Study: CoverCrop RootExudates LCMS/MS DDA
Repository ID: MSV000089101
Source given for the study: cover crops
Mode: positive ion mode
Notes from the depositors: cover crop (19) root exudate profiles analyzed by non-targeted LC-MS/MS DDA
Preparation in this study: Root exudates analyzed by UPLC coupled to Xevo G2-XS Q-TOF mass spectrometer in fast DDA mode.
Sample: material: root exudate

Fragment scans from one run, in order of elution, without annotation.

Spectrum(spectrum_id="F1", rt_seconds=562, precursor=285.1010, m_z=np.array([121.1032,135.1230,136.0884,156.1057,158.1077,167.0948,173.0572,195.1122,200.1406,204.9857,211.0584,212.0667,223.0765,225.0749,226.0826,226.1748,227.0851,239.0900,240.0967,243.1238,243.1409,254.0989,254.1197,268.1024,268.1281,268.1764,268.1981,269.1272]), intensity=np.array([4,4,4,3,5,4,6,3,3,4,23,27,9,100,45,8,5,17,4,8,3,6,5,4,43,5,6,10]))

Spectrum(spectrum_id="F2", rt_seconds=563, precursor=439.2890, m_z=np.array([69.0781,135.1242,138.9447,173.0299,239.1094,241.1515,247.1359,250.1157,266.1636,266.1726,267.1718,281.1837,310.8094,312.1268,327.9492,330.9832,356.3116,357.1466,358.1534,376.2353,380.1974,392.3192,392.3356,399.2245,403.2109,407.1153,408.3195,411.2628]), intensity=np.array([3,1,2,2,5,2,2,1,2,3,1,6,1,1,1,2,2,100,21,1,3,11,3,4,2,1,2,2]))

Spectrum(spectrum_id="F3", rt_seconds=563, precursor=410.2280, m_z=np.array([104.1315,113.0630,132.9148,195.1189,209.1302,223.1520,224.1571,235.1241,237.1276,246.1478,246.1967,251.1138,251.1423,252.1489,253.1386,269.1519,269.1634,274.1235,279.1384,280.1333,280.1465,287.1606,288.1738,315.1714,328.1668,369.1537,369.2142,369.2379]), intensity=np.array([6,8,7,15,8,15,16,13,8,8,9,10,100,41,8,19,11,7,97,13,10,6,8,8,12,8,8,8]))

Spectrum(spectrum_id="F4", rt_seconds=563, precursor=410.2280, m_z=np.array([131.0870,132.0924,155.0905,195.1189,223.1133,223.1201,227.1401,237.1252,241.1559,251.1448,252.1470,255.1438,265.1234,266.1630,268.1892,269.1536,269.1687,279.1317,279.1462,280.1410,287.1722,297.1499,301.0770,305.1948,328.1973,352.2349,369.2308,370.2097]), intensity=np.array([8,8,9,8,8,4,5,4,5,100,12,6,4,4,5,8,5,36,30,17,5,8,4,5,6,4,4,4]))

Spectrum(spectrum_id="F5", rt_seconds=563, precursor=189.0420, m_z=np.array([91.0557,105.0650,106.0101,107.0784,110.9817,116.0621,118.0465,131.0828,134.0959,141.0540,146.0967,147.0726,147.0882,156.0820,163.0493,171.0716,171.0935,171.1194,173.1105,174.1301,175.1323]), intensity=np.array([47,55,71,53,71,50,100,55,47,50,71,53,79,55,50,53,50,47,74,47,47]))

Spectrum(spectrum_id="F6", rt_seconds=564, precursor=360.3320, m_z=np.array([57.0757,91.0533,93.0709,117.0739,117.0808,119.0854,119.0916,120.0861,120.0939,167.0546,179.0927,193.1058,195.1189,195.1293,223.1109,240.2634,240.2743,241.2803,246.0953,251.1422,251.2362,272.2457,279.1333,300.2703,316.3067,317.2973,319.2256,320.2320]), intensity=np.array([6,8,7,18,6,90,38,7,18,9,7,7,20,10,8,13,10,8,8,100,13,9,8,9,8,7,8,7]))

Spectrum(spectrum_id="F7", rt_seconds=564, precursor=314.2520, m_z=np.array([93.0691,109.1031,123.0602,123.1204,143.0821,147.1145,161.0605,161.1210,171.1160,175.0656,181.1021,185.1052,190.9155,191.1395,202.0882,207.0817,217.1826,219.0719,233.0531,244.1307,244.1445,258.1973,258.2298,267.1782,270.0738,276.0637,297.1852,297.2054]), intensity=np.array([33,61,68,92,36,33,33,50,38,50,89,39,53,39,59,55,44,36,35,97,58,36,39,62,56,36,100,38]))

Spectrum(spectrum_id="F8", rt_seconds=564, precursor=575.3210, m_z=np.array([69.0467,97.0678,133.0847,133.0901,176.0410,181.0868,207.1793,224.9971,264.1689,279.2187,299.1640,313.1763,323.2054,344.2961,347.1930,380.1879,391.2188,405.2168,433.2182,452.9675,455.1413,455.2067,516.1609,518.1998,528.4034,529.3165,534.2449,558.4366]), intensity=np.array([29,100,35,29,30,47,44,39,36,65,61,42,30,65,35,35,32,30,33,30,50,59,33,52,35,38,56,44]))

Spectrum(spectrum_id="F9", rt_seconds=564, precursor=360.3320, m_z=np.array([57.0678,69.0734,91.0551,93.0691,107.0837,119.0849,137.1247,159.0898,181.1099,192.1743,195.1227,209.0931,223.1121,223.1279,223.1480,232.2153,235.0518,240.2756,246.1031,251.1458,252.1455,261.1329,275.2093,278.0673,279.1308,319.1243,321.1961,343.2385]), intensity=np.array([5,9,5,8,5,70,4,4,4,4,13,5,9,7,12,4,6,22,5,100,14,13,4,4,9,12,8,6]))

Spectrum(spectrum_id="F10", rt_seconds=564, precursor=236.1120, m_z=np.array([94.0662,109.9926,110.0583,117.0683,125.0847,141.0759,152.0598,159.1438,166.0070,166.0871,169.1024,172.1050,179.0844,181.0901,190.1609,207.1084,207.1177,208.1102,209.0439,220.1020,221.0434,221.0585,221.1221,221.1311,222.0617,222.1183,222.1305,223.1363]), intensity=np.array([13,28,11,9,18,9,16,19,11,28,20,9,9,13,9,29,16,18,11,9,17,33,100,23,18,15,11,12]))

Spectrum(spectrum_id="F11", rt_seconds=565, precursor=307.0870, m_z=np.array([56.9662,91.0588,105.0696,133.0999,149.1352,149.1452,185.1384,193.0849,217.0995,223.0207,235.1144,236.1303,246.1322,247.1595,249.1208,258.2340,261.0775,261.0904,261.1621,262.1683,268.0991,275.0903,275.1033,289.1020,289.1278,290.1084,290.1198,291.1135]), intensity=np.array([7,11,5,5,8,5,4,5,8,9,5,4,4,5,5,5,13,11,10,7,4,40,18,12,5,100,59,20]))

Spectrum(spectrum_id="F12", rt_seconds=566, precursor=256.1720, m_z=np.array([94.0726,107.0875,109.1030,118.0271,120.0837,120.9957,135.0939,155.0671,155.0806,165.0679,170.0756,171.1042,172.1133,174.0930,175.0567,186.1266,186.1335,195.1286,196.1188,198.1239,227.0867,236.1358,238.1295,238.1565,239.1651,240.1248,242.1020,242.1171]), intensity=np.array([21,24,33,34,23,23,24,43,25,26,35,100,24,66,22,24,24,25,23,21,44,22,35,41,31,22,40,21]))

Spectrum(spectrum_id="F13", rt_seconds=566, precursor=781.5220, m_z=np.array([179.1006,217.1217,323.1026,337.2184,416.2058,423.9555,434.9822,462.9878,531.0370,544.5149,545.9640,558.3371,582.2949,618.6699,667.4076,740.9908,741.3380,742.0457,759.3919,764.3352,781.5294]), intensity=np.array([5,3,12,4,8,3,3,3,4,3,3,3,4,5,4,3,3,6,3,4,100]))

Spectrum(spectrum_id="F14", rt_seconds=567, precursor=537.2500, m_z=np.array([100.9331,133.0571,156.0232,190.9458,199.1287,222.0931,237.1248,247.1734,256.0914,264.8433,265.1068,268.1472,274.1887,281.1160,283.0547,290.9645,307.1383,307.8588,330.9769,390.0306,425.2311,429.2278,461.1737,496.2369,496.2669,497.3073,497.3285,503.2999]), intensity=np.array([13,14,14,13,24,13,17,16,22,16,18,16,25,13,13,13,18,18,13,14,16,18,14,31,15,17,100,14]))

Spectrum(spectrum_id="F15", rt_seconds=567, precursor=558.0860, m_z=np.array([119.0877,144.0810,147.0789,228.9464,272.1088,282.0990,313.1630,317.1169,318.1777,329.1407,329.1778,330.1444,337.6508,366.2202,366.8821,371.1483,401.6553,409.2225,419.1905,439.2543,445.1620,479.0759,480.2441,517.3427,522.2806,530.2832,540.3134,542.3405]), intensity=np.array([26,20,11,17,14,19,20,18,13,100,11,13,11,12,12,20,12,15,13,14,11,13,15,41,14,20,15,14]))

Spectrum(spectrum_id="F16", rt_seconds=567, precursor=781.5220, m_z=np.array([171.1189,237.1435,245.0351,267.8520,278.2043,293.0749,365.1664,402.2885,408.0114,453.1354,483.3117,498.3049,503.7494,513.2237,528.9077,549.1883,554.3444,561.2500,561.2949,571.3101,664.1676,679.8651,713.0682,737.1212,746.9396,751.3631,762.7145,781.5268]), intensity=np.array([4,4,4,4,4,3,7,3,3,4,4,7,3,5,5,5,3,6,4,3,4,10,3,3,4,4,3,100]))

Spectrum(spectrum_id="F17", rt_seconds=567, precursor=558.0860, m_z=np.array([64.9795,105.0321,137.0385,188.1408,200.0423,228.1926,245.1248,249.0927,270.7546,286.1842,310.8643,317.2333,329.1439,330.1324,331.1792,344.2676,360.1864,364.2518,381.7126,393.7043,396.2264,424.2434,442.0648,491.2773,495.3172,504.2048,517.2590,525.3000]), intensity=np.array([30,33,48,42,100,30,36,65,42,30,48,35,70,35,39,33,36,43,35,36,35,30,48,33,41,35,35,71]))

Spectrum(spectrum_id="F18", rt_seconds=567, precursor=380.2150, m_z=np.array([74.1004,105.0421,119.0864,121.1049,154.1603,170.1021,170.1079,170.9945,171.0018,189.0807,192.1010,193.1543,201.1195,209.1301,214.9889,219.1791,228.0692,241.1028,255.0641,257.1007,277.1430,281.0034,292.1770,298.1308,298.3164,299.0926,339.1925,339.2308]), intensity=np.array([69,52,29,30,56,27,65,82,59,100,30,36,44,27,64,41,31,45,43,77,62,38,45,64,45,34,51,31]))

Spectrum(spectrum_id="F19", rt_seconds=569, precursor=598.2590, m_z=np.array([120.0062,126.0942,133.0843,228.1593,281.1335,293.1962,320.1934,334.2287,357.1453,362.9616,374.2262,376.0612,380.2884,389.9601,392.1087,417.0166,442.2202,458.2001,459.2077,481.2371,512.0662,552.3526,554.2786,554.3054,555.2822,557.2839,580.4408,590.7903]), intensity=np.array([25,35,25,30,29,34,38,58,30,26,30,28,26,31,28,31,29,28,72,39,94,25,39,100,25,28,30,28]))

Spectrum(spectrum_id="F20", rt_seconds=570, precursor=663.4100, m_z=np.array([129.1011,188.9532,235.1568,257.0360,257.1454,271.0682,295.1946,319.1123,321.1117,324.3264,328.1648,336.2458,391.7407,438.2364,453.0907,470.2267,489.3361,495.3382,527.2141,540.9455,550.2432,561.3661,582.3663,583.1995,604.2663,611.4016,622.1513,622.3692]), intensity=np.array([27,40,35,33,44,100,27,29,32,29,35,40,27,27,27,29,28,33,40,28,32,27,27,32,44,43,37,33]))

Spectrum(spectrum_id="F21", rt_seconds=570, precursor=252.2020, m_z=np.array([82.0386,83.0475,97.1008,107.0973,112.0749,113.0632,129.0687,137.0524,137.1340,138.0989,151.0592,152.9916,153.1283,183.1555,185.1400,192.0912,194.1584,195.1064,209.0962,210.0522,222.1344,223.1009,223.1430,237.0554,237.1487,237.1615,238.1529,250.1632]), intensity=np.array([25,25,49,30,27,27,49,26,33,25,31,34,35,33,26,34,39,30,34,31,53,100,38,58,35,26,43,46]))

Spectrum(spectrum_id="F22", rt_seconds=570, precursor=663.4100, m_z=np.array([117.0936,151.0723,166.0838,192.0644,268.2608,318.0522,321.2434,357.1463,373.1838,389.1776,393.1909,421.1988,429.7419,464.2914,477.7849,497.2670,517.2957,521.0507,545.1581,557.2604,576.3907,581.2087,606.3584,622.3000,649.6625,663.4099]), intensity=np.array([5,5,5,4,5,4,9,15,13,7,6,4,6,10,6,4,9,4,5,6,5,6,4,4,5,100]))

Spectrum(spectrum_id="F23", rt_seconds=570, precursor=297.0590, m_z=np.array([67.0589,81.0715,81.0786,91.0527,95.0854,105.0753,107.0877,119.0876,122.0296,122.0794,123.1183,137.1313,147.1174,151.1543,201.1686,211.0686,211.2017,224.0652,237.0736,251.0869,251.0999,252.0982,253.1038,265.1057,266.1059,280.1291,281.1153,281.1350]), intensity=np.array([5,4,5,3,10,5,6,6,4,5,5,4,3,5,5,5,4,8,11,15,5,4,4,34,5,100,4,22]))

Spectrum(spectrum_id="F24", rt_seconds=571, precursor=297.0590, m_z=np.array([59.0522,81.0704,93.0700,95.0498,95.0837,109.0667,113.0311,121.1037,140.9277,192.1837,193.1093,209.0978,223.0546,236.0659,237.0701,237.0813,238.0766,240.1533,251.0887,251.1008,252.0917,255.1914,265.1072,266.0988,280.1231,280.1357,280.2360,281.1276]), intensity=np.array([6,7,6,7,5,11,7,8,10,5,6,6,9,11,12,17,9,7,18,14,8,5,58,6,89,100,6,21]))

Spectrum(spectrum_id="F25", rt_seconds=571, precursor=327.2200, m_z=np.array([91.0527,105.0732,130.0520,130.0723,132.8859,155.0081,161.0460,169.1080,170.8681,174.1436,188.0647,189.0490,209.7714,212.0629,215.1422,224.1022,233.0975,254.0862,267.1057,267.1223,276.1842,277.1777,281.1044,286.1010,286.2128,286.2221,311.1038,327.2166]), intensity=np.array([38,40,38,52,38,46,65,52,38,92,52,44,48,40,38,40,40,40,42,38,42,38,63,40,45,52,38,100]))

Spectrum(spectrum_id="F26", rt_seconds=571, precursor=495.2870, m_z=np.array([103.0832,107.9711,139.9250,141.9950,146.0928,168.0733,195.0393,198.1194,216.0652,220.0502,221.0255,222.0502,261.1272,291.1630,303.1995,339.4099,353.1412,369.1971,373.1012,387.2143,388.2126,388.2258,406.6702,413.1501,418.1153,451.2678,455.2667,477.3027]), intensity=np.array([68,61,42,40,35,42,44,49,35,37,49,35,49,40,35,44,44,53,68,79,35,90,39,44,58,100,39,37]))

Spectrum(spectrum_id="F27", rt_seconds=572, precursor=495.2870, m_z=np.array([108.0195,139.1347,161.1242,163.1471,167.0913,249.1456,263.1610,265.1602,269.1974,289.0679,292.1821,297.2446,301.1560,327.1861,342.9547,350.2043,351.1324,435.3430,438.3501,449.2466,451.3100,455.0715,455.1670,455.2430,459.2530,460.2266,460.2692,483.0185]), intensity=np.array([32,32,35,38,52,32,38,33,35,32,33,33,40,38,40,57,38,57,35,38,63,38,35,100,40,38,37,41]))

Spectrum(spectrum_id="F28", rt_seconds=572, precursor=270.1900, m_z=np.array([95.0861,111.1228,125.1377,141.0717,157.0919,185.1127,185.1215,186.1291,187.1221,199.1329,200.0923,210.1341,212.1079,213.1503,213.1632,214.1236,222.1245,226.1637,226.1740,227.1692,237.1140,241.1931,243.1589,252.1427,252.1633,252.1754,255.2058,270.1911]), intensity=np.array([40,28,34,30,18,19,66,18,33,42,18,19,22,34,37,20,26,40,55,38,22,28,25,28,28,100,17,30]))

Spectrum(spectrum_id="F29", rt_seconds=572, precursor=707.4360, m_z=np.array([174.0656,205.0274,229.8143,292.1308,355.3478,397.1252,405.1661,405.2321,435.1042,444.4078,467.3810,507.2599,528.2320,544.2039,545.2208,566.2809,587.2990,588.2822,592.1684,635.8011,645.1523,660.6517,662.2700,662.3287,665.3797,666.1455,691.2850,705.3721]), intensity=np.array([37,33,67,100,23,22,24,28,34,27,34,23,27,29,28,30,36,40,36,25,23,51,32,24,35,25,26,23]))

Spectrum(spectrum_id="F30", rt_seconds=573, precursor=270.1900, m_z=np.array([97.1042,105.0655,109.1072,117.0706,119.0866,123.0806,133.1024,145.1008,151.1483,169.0518,171.1042,176.1355,184.1305,189.1306,190.1293,196.1147,209.1121,210.1277,213.1552,227.1702,230.1210,242.1151,252.1755,252.1899,253.1985,254.2032,256.0984,270.1918]), intensity=np.array([16,24,26,15,18,17,21,16,25,17,16,15,30,15,15,79,15,23,21,40,23,15,73,36,22,15,24,100]))

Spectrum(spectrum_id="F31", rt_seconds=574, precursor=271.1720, m_z=np.array([67.0561,81.0688,95.0866,115.0291,123.1213,127.0091,131.0876,133.0717,143.0818,147.0793,161.0628,171.0759,172.0806,173.1480,174.0903,175.1011,181.0931,200.0709,201.1258,213.1558,228.1764,229.1212,241.1322,244.1288,253.1787,256.1275,260.9408,271.1724]), intensity=np.array([33,49,27,31,43,28,46,32,27,91,60,26,33,44,100,38,34,34,31,29,27,32,46,29,29,31,45,40]))

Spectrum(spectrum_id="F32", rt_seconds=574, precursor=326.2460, m_z=np.array([131.0856,137.1376,138.1272,151.1095,157.0987,161.0585,161.1294,167.0923,169.0217,175.0637,207.0987,212.0625,213.0648,215.0239,215.0933,220.1074,240.1715,255.1311,257.0073,270.1608,285.1015,286.1124,286.2113,286.2341,294.1468,308.2355,309.2666,312.3214]), intensity=np.array([34,28,30,28,34,39,27,61,30,58,31,32,30,68,32,38,28,34,41,35,100,28,58,61,32,30,62,41]))

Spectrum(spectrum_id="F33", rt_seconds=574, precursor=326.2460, m_z=np.array([77.0357,85.0332,97.1073,144.0984,150.0856,155.8391,161.1320,196.1692,201.0730,207.0884,209.1358,214.1648,221.1335,230.1134,239.1005,240.1764,250.1186,253.0998,280.1220,280.2002,285.1047,285.2051,286.1047,286.2112,286.2251,286.2392,294.1469,310.1001]), intensity=np.array([21,32,23,18,20,21,18,31,36,21,19,18,25,21,35,35,18,32,31,24,25,29,26,100,42,21,24,58]))

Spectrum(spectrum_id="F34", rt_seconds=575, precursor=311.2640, m_z=np.array([83.0889,94.0782,95.0857,99.0863,107.0800,109.1005,111.0880,117.0573,119.0885,125.0991,172.0481,178.0903,197.1419,231.0602,242.0739,247.1470,252.2380,265.1065,265.1544,266.1677,267.1779,271.1490,271.2460,279.1233,280.1141,294.1310,294.1467,295.1403]), intensity=np.array([13,15,20,19,13,16,34,22,12,13,12,15,37,12,20,13,13,13,21,13,24,13,19,100,15,20,33,67]))

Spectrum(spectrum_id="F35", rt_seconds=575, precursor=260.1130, m_z=np.array([79.0545,95.0855,97.0746,105.0698,107.0165,107.0868,125.0908,136.9244,136.9371,137.9655,141.0077,149.1058,161.0820,161.1398,162.0960,199.0070,202.0782,203.0890,216.0842,218.0531,218.1087,219.1142,243.1578,244.1150,245.1130,245.1279,246.1245,246.1479]), intensity=np.array([9,12,12,9,10,24,10,10,9,9,11,12,10,11,14,11,9,19,15,10,14,22,11,15,27,100,21,19]))

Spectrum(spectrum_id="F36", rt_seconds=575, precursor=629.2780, m_z=np.array([139.9920,197.7872,223.1751,284.1725,315.6922,362.7279,365.0830,367.1175,375.7138,390.2730,398.8905,406.1356,407.2020,419.1199,422.2882,425.1790,431.1198,452.1864,469.3232,472.3010,479.1547,508.0688,544.1336,547.8821,572.1328,572.1723,578.6218,629.2747]), intensity=np.array([13,20,21,13,26,19,17,13,12,15,13,25,15,17,12,28,17,24,13,16,14,15,13,16,13,24,13,100]))

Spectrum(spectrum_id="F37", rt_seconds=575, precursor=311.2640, m_z=np.array([69.0711,69.0755,71.0880,82.0697,91.0582,95.0885,139.1137,141.0951,148.0696,151.1205,181.0639,199.0775,209.0482,212.1377,223.0967,228.1397,251.1060,254.1940,256.1521,267.0307,268.9667,279.1231,280.1245,283.1800,294.1328,294.1465,295.1498,311.2627]), intensity=np.array([33,24,27,36,25,79,25,24,28,29,26,28,27,36,26,26,43,29,57,29,39,100,25,35,32,70,61,51]))

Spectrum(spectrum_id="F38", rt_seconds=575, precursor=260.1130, m_z=np.array([91.0624,97.0420,115.0023,118.9240,119.0869,136.9291,145.1098,149.0985,157.8196,158.1117,159.0225,160.9374,164.1032,166.9806,167.9832,183.0990,183.1061,188.1068,205.1009,216.1787,219.1208,220.0358,228.1089,231.1248,244.0750,245.1196,245.1400,246.1154]), intensity=np.array([16,17,13,41,20,19,16,24,15,20,24,25,15,14,20,15,32,32,28,19,39,14,22,36,16,100,32,27]))

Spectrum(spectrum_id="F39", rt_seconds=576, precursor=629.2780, m_z=np.array([147.1023,162.0865,220.1250,244.8882,311.0310,319.2227,333.8714,335.1511,339.2452,363.0610,370.2010,377.1562,383.1085,387.0854,401.0127,409.2121,427.2007,465.3021,473.8907,483.2421,491.2638,498.3272,508.1584,517.2792,543.2498,547.8973,569.1613,629.2806]), intensity=np.array([19,12,12,14,19,12,12,12,21,13,14,12,19,16,21,13,12,14,12,15,12,18,12,31,21,12,12,100]))

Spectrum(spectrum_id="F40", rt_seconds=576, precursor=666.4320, m_z=np.array([95.0830,244.9826,266.1621,296.7820,308.9543,312.2336,324.8714,331.1920,340.8493,354.1737,385.1738,423.2439,451.7487,462.2654,467.2207,479.1535,495.1995,496.8230,553.1701,553.2300,571.1985,585.0513,596.3344,601.3812,609.0580,610.2562,625.3621,626.3661]), intensity=np.array([73,53,73,55,49,44,42,40,46,40,53,53,44,40,44,42,40,69,73,51,42,51,46,51,55,69,100,80]))

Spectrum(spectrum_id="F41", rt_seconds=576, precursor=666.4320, m_z=np.array([143.0094,279.1689,323.1847,333.1666,341.3322,356.1221,369.2487,381.2367,424.1487,437.1003,496.3642,564.3369,582.2782,596.4207,607.2490,608.4224,625.3657,625.3948,648.5798,666.4404]), intensity=np.array([2,3,2,3,9,2,6,3,3,8,2,4,2,3,4,4,17,8,3,100]))

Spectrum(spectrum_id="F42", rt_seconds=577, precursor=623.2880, m_z=np.array([149.0184,149.1284,170.1286,210.0815,264.1815,313.1545,322.7509,323.2003,324.2008,329.1656,333.3290,335.1819,343.2231,345.2478,365.1426,372.2109,393.1792,415.2232,427.2068,440.0580,481.2613,483.3966,526.3933,587.3001,595.2772,600.7478,605.2256,605.3220]), intensity=np.array([2,2,2,4,2,2,2,100,20,3,2,2,2,5,2,2,2,2,2,2,2,2,3,3,2,2,2,2]))

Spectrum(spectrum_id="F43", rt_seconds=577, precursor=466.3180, m_z=np.array([83.0611,121.0665,139.0336,192.1532,215.1819,217.0045,235.1787,246.2271,247.0237,251.1787,260.2343,270.1755,309.1188,312.2384,322.1295,330.1033,369.2541,376.3177,377.2052,377.3232,384.0843,384.3236,385.1758,386.1359,405.3234,419.2581,431.2086,450.2953]), intensity=np.array([4,3,4,3,5,4,3,4,4,3,4,3,3,4,5,3,3,100,3,23,3,3,13,4,8,4,3,3]))

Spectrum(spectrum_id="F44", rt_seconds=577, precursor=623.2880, m_z=np.array([139.0452,170.1256,218.1392,288.1406,301.1304,323.1982,323.2240,324.2010,337.1595,343.1345,353.1593,355.1689,441.2856,446.2472,451.2153,464.5317,483.3688,519.2592,520.2259,527.3813,545.8345,562.2946,578.2270,579.2789,582.2939,583.3419,589.3159,605.2038]), intensity=np.array([3,3,4,3,4,100,5,19,3,4,4,3,7,6,3,4,3,6,2,3,3,11,3,3,4,3,3,3]))

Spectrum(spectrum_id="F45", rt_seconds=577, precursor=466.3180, m_z=np.array([113.0259,157.1266,168.1489,170.9916,173.0929,179.1187,197.0921,225.1141,242.1183,268.1654,269.2124,293.1734,300.2690,305.8939,339.2857,376.2918,376.3217,377.3250,381.1469,381.1855,384.0977,384.3335,385.1619,385.8517,385.8672,411.1109,425.2451,427.2092]), intensity=np.array([5,5,4,3,6,3,3,4,3,6,4,3,3,6,4,5,100,18,4,3,3,7,4,3,3,3,4,3]))

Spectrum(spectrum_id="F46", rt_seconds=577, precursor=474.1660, m_z=np.array([105.0307,123.9382,161.1276,168.0892,175.0495,215.1387,258.0776,263.0332,271.0839,272.0495,293.1074,327.1615,329.1330,329.1444,332.1839,341.1986,351.1313,352.1535,366.1037,378.3221,388.1462,412.3810,415.1987,418.2368,432.8556,433.2627,434.2269,446.2486]), intensity=np.array([14,12,12,13,18,33,12,11,16,12,13,12,74,48,12,15,100,27,13,18,12,20,14,13,14,12,13,16]))

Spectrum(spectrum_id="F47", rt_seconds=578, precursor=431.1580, m_z=np.array([95.0906,107.0832,110.1002,131.1678,151.1211,189.1648,201.1277,203.1021,252.1879,265.2050,271.1996,271.2184,272.9927,287.2098,289.1608,301.1281,311.2959,323.9016,345.1360,356.2721,385.2262,386.2119,391.0688,391.1063,391.1962,391.2428,396.9971,414.3288]), intensity=np.array([27,6,6,6,6,7,6,6,11,12,12,13,7,6,11,7,100,6,9,6,12,7,8,11,17,18,9,14]))

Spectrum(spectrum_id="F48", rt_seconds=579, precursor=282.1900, m_z=np.array([81.0675,93.0619,96.9564,109.0991,110.1024,134.0932,158.1466,163.1596,167.9798,170.0950,171.1093,172.1755,173.1283,195.0736,208.1207,209.1300,224.1421,225.0722,226.0600,226.1562,239.1437,241.1059,242.2515,243.1034,268.1264,268.1767,268.2024,282.1905]), intensity=np.array([49,33,37,52,30,100,37,36,51,99,56,35,77,30,55,55,33,30,65,60,34,41,69,37,49,30,28,84]))

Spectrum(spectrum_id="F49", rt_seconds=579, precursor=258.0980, m_z=np.array([81.0752,104.0613,109.0324,147.1104,149.0567,156.0890,158.0845,171.1237,173.1282,173.1344,176.9639,191.0196,200.1514,203.1109,204.0830,214.1123,215.0879,215.1388,216.0923,221.0981,229.0932,229.1072,231.1100,240.1682,242.1071,243.0695,243.1104,252.0670]), intensity=np.array([32,24,30,28,55,52,23,25,26,37,40,28,44,24,30,24,52,25,25,39,27,43,24,33,71,34,100,33]))

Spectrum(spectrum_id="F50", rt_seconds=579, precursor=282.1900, m_z=np.array([77.0395,83.0851,97.0691,107.0892,123.1159,137.1324,147.0520,155.0894,159.1156,171.1005,183.1258,184.0473,184.1075,186.0788,197.0885,199.0303,208.1259,211.0914,225.1669,236.1449,240.1427,242.2436,242.2593,253.1003,264.1779,264.1932,267.1166,268.1264]), intensity=np.array([27,26,22,24,26,18,41,18,18,23,25,25,29,18,18,19,27,19,28,23,27,34,82,25,100,21,46,38]))

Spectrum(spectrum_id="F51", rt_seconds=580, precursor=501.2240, m_z=np.array([119.0846,121.0248,125.1023,147.0832,179.0006,181.1578,184.1797,198.1338,262.1362,271.1160,295.2701,299.1622,303.1631,313.0396,313.1323,324.8850,325.2139,339.0503,351.8017,357.2047,362.2538,387.2383,416.2273,421.3102,442.2245,461.2508,461.2702,484.3080]), intensity=np.array([48,55,98,50,100,48,48,71,60,60,52,57,95,71,48,50,62,48,52,52,79,50,48,67,50,52,50,64]))
